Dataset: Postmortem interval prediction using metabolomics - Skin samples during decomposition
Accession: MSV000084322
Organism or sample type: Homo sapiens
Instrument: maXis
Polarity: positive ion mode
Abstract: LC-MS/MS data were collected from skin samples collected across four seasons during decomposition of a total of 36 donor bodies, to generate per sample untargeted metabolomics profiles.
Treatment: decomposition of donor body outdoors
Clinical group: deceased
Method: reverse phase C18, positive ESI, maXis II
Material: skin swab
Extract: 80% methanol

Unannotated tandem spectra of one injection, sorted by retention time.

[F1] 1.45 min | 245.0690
BIG PEAKS [20-100%]: 227.097 245.071
MID-SIZE PEAKS [5-20%]: 154.002 181.049 217.075 222.956
SMALL PEAKS [0-5%]: 222.048

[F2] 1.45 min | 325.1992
BIG PEAKS [20-100%]: 181.071 254.031 325.197
MID-SIZE PEAKS [5-20%]: 105.037 192.021 200.991 210.995 235.992 243.032 263.079 265.270 285.074 315.071

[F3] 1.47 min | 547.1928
BIG PEAKS [20-100%]: 337.106 338.111
MID-SIZE PEAKS [5-20%]: 233.078 337.031
SMALL PEAKS [0-5%]: 339.102 365.149

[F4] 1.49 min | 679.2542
BIG PEAKS [20-100%]: 337.105 365.136 366.136
MID-SIZE PEAKS [5-20%]: 338.110

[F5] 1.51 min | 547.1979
BIG PEAKS [20-100%]: 337.104
MID-SIZE PEAKS [5-20%]: 233.079 337.017 338.077 338.113
SMALL PEAKS [0-5%]: 427.057

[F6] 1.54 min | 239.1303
BIG PEAKS [20-100%]: 117.094 163.076 164.080
MID-SIZE PEAKS [5-20%]: 99.068 105.033 115.081 163.030 197.016 215.014 221.105

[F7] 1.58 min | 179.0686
BIG PEAKS [20-100%]: 95.970 179.065

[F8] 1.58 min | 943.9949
BIG PEAKS [20-100%]: 943.995
MID-SIZE PEAKS [5-20%]: 233.069 300.952 337.093 344.996 470.110 506.944 510.988 521.176 576.176 618.205 664.384 711.152 769.968
SMALL PEAKS [0-5%]: 635.342 667.217 902.022 907.293

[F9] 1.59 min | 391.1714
BIG PEAKS [20-100%]: 233.082
MID-SIZE PEAKS [5-20%]: 106.034 149.024 181.076 183.109 190.999 198.074 230.085 233.035 234.029 234.082 260.301 309.157 348.195 361.128 376.133 389.066
SMALL PEAKS [0-5%]: 370.170

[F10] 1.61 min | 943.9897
BIG PEAKS [20-100%]: 943.993
MID-SIZE PEAKS [5-20%]: 155.093 329.933 343.115 366.159 463.956 468.900 469.025 484.854 582.767 615.056 633.162 652.910 936.006 942.218
SMALL PEAKS [0-5%]: 329.904 399.105 474.887

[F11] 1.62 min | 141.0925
BIG PEAKS [20-100%]: 97.065 141.094
MID-SIZE PEAKS [5-20%]: 95.076 123.068 128.063 131.972

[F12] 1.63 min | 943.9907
BIG PEAKS [20-100%]: 944.000
MID-SIZE PEAKS [5-20%]: 181.085 233.079 317.063 337.102 437.998 445.077 474.959 545.066 569.599 695.014 789.995
SMALL PEAKS [0-5%]: 554.827 555.032 586.298 677.968 706.536 757.181

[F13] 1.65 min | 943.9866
BIG PEAKS [20-100%]: 943.995
MID-SIZE PEAKS [5-20%]: 287.010 316.954 365.137 413.089 424.975 429.010 436.975 484.950 498.038 540.119 588.944 635.011 637.133 664.367 729.181 732.995 879.023

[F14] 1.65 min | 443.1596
BIG PEAKS [20-100%]: 233.082 281.146
MID-SIZE PEAKS [5-20%]: 163.073 179.075 211.197 216.970 218.099 255.098 265.056 285.068 287.084 302.103 329.076 337.078 343.145 355.190 381.165 441.252

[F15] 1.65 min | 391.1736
BIG PEAKS [20-100%]: 233.078
MID-SIZE PEAKS [5-20%]: 137.065 167.036 181.076 204.069 231.081 233.019 234.086 257.045 260.040 268.087 273.080 275.116 280.049 359.045 372.192 373.119 389.210

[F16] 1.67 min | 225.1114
BIG PEAKS [20-100%]: 225.109
MID-SIZE PEAKS [5-20%]: 127.115 137.101 192.067 202.032 209.122

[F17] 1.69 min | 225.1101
BIG PEAKS [20-100%]: 225.109
MID-SIZE PEAKS [5-20%]: 95.082 121.029 123.097 155.119 164.012 197.090 200.961
SMALL PEAKS [0-5%]: 149.108

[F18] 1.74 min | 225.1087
BIG PEAKS [20-100%]: 152.102 217.088 225.106
MID-SIZE PEAKS [5-20%]: 105.032 120.869 147.105 154.121 189.127 193.040 204.024 206.065 207.102 207.976 223.094

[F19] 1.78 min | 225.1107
BIG PEAKS [20-100%]: 115.026 116.969 121.051 138.101 149.094 153.144 191.140 195.942 200.947 201.047 207.094 209.150

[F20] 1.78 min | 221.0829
BIG PEAKS [20-100%]: 105.031 169.089 193.001 221.083
MID-SIZE PEAKS [5-20%]: 164.040 205.055 214.026
SMALL PEAKS [0-5%]: 205.113

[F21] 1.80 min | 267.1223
BIG PEAKS [20-100%]: 99.011 99.045 102.960 105.039 107.050 114.993 139.113 180.102 191.111 221.968 240.052 245.044 247.088 261.063 265.152 267.124

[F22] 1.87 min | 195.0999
BIG PEAKS [20-100%]: 125.043 134.985
MID-SIZE PEAKS [5-20%]: 121.060

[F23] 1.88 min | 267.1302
BIG PEAKS [20-100%]: 97.072 99.079 155.897 165.984 185.096 199.036 235.087 239.039 246.021 251.166 265.059 265.255

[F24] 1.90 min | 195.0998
BIG PEAKS [20-100%]: 177.059 195.103
MID-SIZE PEAKS [5-20%]: 93.070 99.076 107.074 173.001 176.055 177.085 179.067

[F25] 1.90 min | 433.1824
BIG PEAKS [20-100%]: 223.097 233.082
MID-SIZE PEAKS [5-20%]: 88.092 224.101 225.086 225.111 229.076 234.084 242.090 261.105 317.140
SMALL PEAKS [0-5%]: 217.097 224.071 240.995 284.993 304.006 349.202 429.299

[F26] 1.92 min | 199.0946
BIG PEAKS [20-100%]: 199.093
MID-SIZE PEAKS [5-20%]: 95.044 123.039 139.078 147.089 181.082 182.087 183.068 183.107
SMALL PEAKS [0-5%]: 141.025 183.020

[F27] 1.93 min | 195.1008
BIG PEAKS [20-100%]: 195.103
MID-SIZE PEAKS [5-20%]: 121.057 177.077
SMALL PEAKS [0-5%]: 167.955

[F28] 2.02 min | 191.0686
BIG PEAKS [20-100%]: 191.068
MID-SIZE PEAKS [5-20%]: 130.127 181.095
SMALL PEAKS [0-5%]: 154.972

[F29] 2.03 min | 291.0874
BIG PEAKS [20-100%]: 123.047 139.038 161.061 165.055 291.090
MID-SIZE PEAKS [5-20%]: 119.049 140.045 147.048 163.044 164.984 166.043 166.064 171.087 183.065 203.038 207.058 208.052 273.082

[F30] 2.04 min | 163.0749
BIG PEAKS [20-100%]: 105.034
MID-SIZE PEAKS [5-20%]: 106.038

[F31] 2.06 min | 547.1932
BIG PEAKS [20-100%]: 337.106 338.108
MID-SIZE PEAKS [5-20%]: 233.078 338.068
SMALL PEAKS [0-5%]: 337.023

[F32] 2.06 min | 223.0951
BIG PEAKS [20-100%]: 223.097
MID-SIZE PEAKS [5-20%]: 167.074
SMALL PEAKS [0-5%]: 95.077 177.061 179.107

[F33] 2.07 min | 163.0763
BIG PEAKS [20-100%]: 105.035 163.078
MID-SIZE PEAKS [5-20%]: 106.033 131.975

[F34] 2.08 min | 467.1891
BIG PEAKS [20-100%]: 467.191
MID-SIZE PEAKS [5-20%]: 160.985 183.104 201.001 223.089 233.057 235.085 241.035 261.104 265.109 267.077 267.122 268.098 285.046 287.104 287.134 353.206 449.185

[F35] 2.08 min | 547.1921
BIG PEAKS [20-100%]: 337.103
MID-SIZE PEAKS [5-20%]: 233.066 233.084 337.038 338.113

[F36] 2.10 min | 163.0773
BIG PEAKS [20-100%]: 105.031 163.075
MID-SIZE PEAKS [5-20%]: 105.003 145.079 151.042
SMALL PEAKS [0-5%]: 147.023 147.083

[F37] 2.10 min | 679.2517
BIG PEAKS [20-100%]: 337.103 365.136
MID-SIZE PEAKS [5-20%]: 338.104 365.057 366.137
SMALL PEAKS [0-5%]: 367.148

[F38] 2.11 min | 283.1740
BIG PEAKS [20-100%]: 83.086 89.050 111.116 129.084 133.086 135.091 138.103 163.158 164.076 171.135 177.107 196.083 197.057 219.083 249.074 261.052 265.019 266.267

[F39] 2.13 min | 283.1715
BIG PEAKS [20-100%]: 89.060 97.105 105.021 109.100 151.070 153.118 160.994 163.148 172.153 177.116 195.124 214.989 219.035 235.051 246.073 253.040 261.067 263.234

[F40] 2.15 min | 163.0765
BIG PEAKS [20-100%]: 105.033 163.078
MID-SIZE PEAKS [5-20%]: 107.046 139.972

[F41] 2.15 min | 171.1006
BIG PEAKS [20-100%]: 171.098
MID-SIZE PEAKS [5-20%]: 95.050 105.057 107.051 125.097 153.096 157.064 162.013
SMALL PEAKS [0-5%]: 111.969 150.009

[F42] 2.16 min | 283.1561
BIG PEAKS [20-100%]: 83.070 115.032 123.118 125.031 137.068 143.097 164.147 177.092 181.068 185.118 195.182 197.104 219.038 221.077 241.003 255.985 265.249 266.257

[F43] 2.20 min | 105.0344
BIG PEAKS [20-100%]: 105.034
MID-SIZE PEAKS [5-20%]: 104.999 105.073

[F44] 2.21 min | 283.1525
BIG PEAKS [20-100%]: 265.251 281.137 283.149
MID-SIZE PEAKS [5-20%]: 110.108 111.115 129.080 137.093 139.092 153.121 155.173 160.986 195.099 199.193 247.243 263.236 264.091 265.151 267.017

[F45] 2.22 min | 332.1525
BIG PEAKS [20-100%]: 137.029 137.053 149.061 167.072 315.123
MID-SIZE PEAKS [5-20%]: 86.096 105.031 118.082 138.042 141.053 149.036 150.057 153.101 163.073 165.044 227.067 303.116 330.195

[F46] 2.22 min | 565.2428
BIG PEAKS [20-100%]: 251.126 252.130 337.103 365.139
MID-SIZE PEAKS [5-20%]: 163.027 329.086 337.044 365.084 366.133 379.277
SMALL PEAKS [0-5%]: 130.053 145.052 189.011 198.093 219.025 321.203 323.097 535.050

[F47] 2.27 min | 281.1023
BIG PEAKS [20-100%]: 93.059 127.038 167.071 169.040 170.985 181.080 183.045 185.083 192.075 205.051 219.111 221.086 235.097 237.032 259.069 263.086 264.103 281.101

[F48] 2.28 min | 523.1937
BIG PEAKS [20-100%]: 337.061 337.103
MID-SIZE PEAKS [5-20%]: 173.062 185.075 209.077 211.063 237.099 247.035 253.042 258.086 267.128 283.163 289.045 311.137 312.248 321.048 338.102 339.104

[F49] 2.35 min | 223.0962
BIG PEAKS [20-100%]: 207.138 223.094
MID-SIZE PEAKS [5-20%]: 91.046 123.113 141.074 164.084 189.092 193.045 205.124

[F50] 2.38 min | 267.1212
BIG PEAKS [20-100%]: 267.118
MID-SIZE PEAKS [5-20%]: 99.048 99.116 131.091 161.096 161.129 181.052 184.015 193.078 209.079 210.129 219.082 221.121 231.039 233.077 249.098 265.152 265.239

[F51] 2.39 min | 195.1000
BIG PEAKS [20-100%]: 195.098
MID-SIZE PEAKS [5-20%]: 109.102 139.049 153.123 179.072

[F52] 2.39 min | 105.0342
BIG PEAKS [20-100%]: 105.034 105.074

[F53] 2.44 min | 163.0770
BIG PEAKS [20-100%]: 163.077
MID-SIZE PEAKS [5-20%]: 89.053 105.031 105.072 139.982
SMALL PEAKS [0-5%]: 122.111

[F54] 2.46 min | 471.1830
BIG PEAKS [20-100%]: 233.082 261.112 471.187
MID-SIZE PEAKS [5-20%]: 185.046 234.090 243.059 243.084 259.008 261.051 281.129 283.152 284.171 315.038 317.133 337.097 441.181 469.126 469.247

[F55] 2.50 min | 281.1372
BIG PEAKS [20-100%]: 281.137
MID-SIZE PEAKS [5-20%]: 221.075 265.140 265.246
SMALL PEAKS [0-5%]: 95.076 105.036 107.084 108.091 113.076 135.121 182.079 185.087 197.017 235.096 263.228 265.293 275.079 279.118

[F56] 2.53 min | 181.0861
BIG PEAKS [20-100%]: 181.083
MID-SIZE PEAKS [5-20%]: 111.045 121.093 122.069 159.966
SMALL PEAKS [0-5%]: 107.085 163.076

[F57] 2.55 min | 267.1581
BIG PEAKS [20-100%]: 105.033 267.156
MID-SIZE PEAKS [5-20%]: 95.066 97.065 109.099 151.034 161.079 177.166 186.117 191.107 225.065 247.084 249.065 249.110 249.139 250.161 251.160 263.064

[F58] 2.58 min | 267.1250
BIG PEAKS [20-100%]: 267.122
MID-SIZE PEAKS [5-20%]: 91.052 101.059 117.063 135.121 139.074 161.100 177.062 177.109 185.130 193.116 194.115 201.065 205.070 223.052 249.135 265.116 265.261

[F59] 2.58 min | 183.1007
BIG PEAKS [20-100%]: 95.082 107.049 159.960 183.098
MID-SIZE PEAKS [5-20%]: 99.045 109.068 118.964 137.062 142.983 146.113 164.158 165.039 165.120

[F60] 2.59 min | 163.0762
BIG PEAKS [20-100%]: 105.036 163.078
MID-SIZE PEAKS [5-20%]: 132.044
SMALL PEAKS [0-5%]: 122.022

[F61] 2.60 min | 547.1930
BIG PEAKS [20-100%]: 337.105
MID-SIZE PEAKS [5-20%]: 233.078 338.111 339.117
SMALL PEAKS [0-5%]: 365.143

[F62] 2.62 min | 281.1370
BIG PEAKS [20-100%]: 281.135
MID-SIZE PEAKS [5-20%]: 83.088 109.101 119.120 155.094 163.103 169.051 175.049 178.114 199.167 231.061 247.128 265.142 265.234 279.114
SMALL PEAKS [0-5%]: 145.104 185.045 263.108

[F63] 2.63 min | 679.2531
BIG PEAKS [20-100%]: 337.109 365.136
MID-SIZE PEAKS [5-20%]: 338.106 366.140
SMALL PEAKS [0-5%]: 337.161 365.047

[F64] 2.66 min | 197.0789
BIG PEAKS [20-100%]: 197.077
MID-SIZE PEAKS [5-20%]: 105.031 126.033 132.950
SMALL PEAKS [0-5%]: 91.057 97.102 111.083 129.046 143.068 151.116 155.104 174.992 175.040 179.066 179.105 181.082 187.064 190.992

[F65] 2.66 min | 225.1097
BIG PEAKS [20-100%]: 99.041 225.110
MID-SIZE PEAKS [5-20%]: 100.028 105.029 119.085 121.026 145.098 149.102 151.103 166.101 173.128 180.133 191.138 207.063 207.143 209.104 209.141 209.169

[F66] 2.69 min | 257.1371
BIG PEAKS [20-100%]: 97.067 99.046 133.089 141.036 153.103 163.069 165.119 173.083 181.062 198.019 207.112 215.039 221.059 233.049 238.145 238.197 251.029 251.060

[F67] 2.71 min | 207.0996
BIG PEAKS [20-100%]: 207.104
MID-SIZE PEAKS [5-20%]: 116.971 137.092 178.978 189.099 197.005 203.050
SMALL PEAKS [0-5%]: 119.084 149.098

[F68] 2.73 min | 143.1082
BIG PEAKS [20-100%]: 97.098 125.094 143.107
MID-SIZE PEAKS [5-20%]: 83.078 84.961 97.080 98.106 107.079
SMALL PEAKS [0-5%]: 105.035

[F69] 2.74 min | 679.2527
BIG PEAKS [20-100%]: 337.108 365.137 366.140
MID-SIZE PEAKS [5-20%]: 338.106 367.136
SMALL PEAKS [0-5%]: 367.198

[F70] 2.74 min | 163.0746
BIG PEAKS [20-100%]: 105.030 163.077
MID-SIZE PEAKS [5-20%]: 101.059 111.086 120.084 129.055 144.106
SMALL PEAKS [0-5%]: 130.053

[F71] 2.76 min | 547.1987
BIG PEAKS [20-100%]: 337.105 338.111
MID-SIZE PEAKS [5-20%]: 233.074 365.141
SMALL PEAKS [0-5%]: 181.049 235.053 338.058 339.105 545.194

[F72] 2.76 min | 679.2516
BIG PEAKS [20-100%]: 337.107 365.140 366.139
MID-SIZE PEAKS [5-20%]: 338.113

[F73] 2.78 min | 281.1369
BIG PEAKS [20-100%]: 281.136
SMALL PEAKS [0-5%]: 99.047 105.038 109.068 111.119 125.094 139.037 149.060 157.130 199.102 203.075 205.084 207.066 225.107 227.171 250.060 265.255 279.108

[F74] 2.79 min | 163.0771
BIG PEAKS [20-100%]: 105.031 163.080
MID-SIZE PEAKS [5-20%]: 130.059 158.006
